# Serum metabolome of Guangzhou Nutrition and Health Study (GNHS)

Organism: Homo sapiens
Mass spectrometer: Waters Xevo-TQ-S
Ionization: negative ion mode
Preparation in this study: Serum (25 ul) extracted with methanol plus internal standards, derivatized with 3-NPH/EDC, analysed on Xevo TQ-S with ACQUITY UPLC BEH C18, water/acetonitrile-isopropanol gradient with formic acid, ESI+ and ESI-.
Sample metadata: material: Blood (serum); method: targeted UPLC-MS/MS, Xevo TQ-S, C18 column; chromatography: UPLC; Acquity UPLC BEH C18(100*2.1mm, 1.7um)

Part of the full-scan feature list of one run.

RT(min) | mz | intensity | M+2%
1.12 | 179.900 | 5.6e3 | -
1.16 | 251.000 | 9.4e2 | -
1.16 | 209.000 | 1.4e7 | -
1.16 | 211.000 | 3.4e6 | -
1.28 | 211.000 | 3.2e5 | -
1.28 | 179.900 | 3.9e4 | -
1.30 | 209.000 | 1.2e6 | -
1.42 | 336.000 | 1.1e2 | -
1.46 | 179.900 | 3.9e4 | -
1.48 | 209.000 | 2.4e4 | -
1.52 | 211.000 | 4.7e3 | -
1.55 | 251.000 | 3.7e4 | -
1.55 | 179.900 | 3.2e4 | -
1.56 | 209.000 | 1.7e4 | -
1.58 | 209.000 | 1.7e4 | -
1.59 | 211.000 | 4.8e2 | -
1.61 | 251.000 | 3.1e4 | -
1.63 | 179.900 | 4.9e4 | -
1.65 | 299.000 | 2.0e4 | -
1.71 | 209.000 | 2.7e4 | -
1.76 | 209.000 | 1.6e4 | -
1.78 | 179.900 | 4.1e4 | -
1.82 | 209.000 | 5.4e3 | -
1.86 | 209.000 | 6.2e3 | -
1.87 | 330.000 | 1.1e5 | -
2.03 | 179.900 | 3.3e4 | -
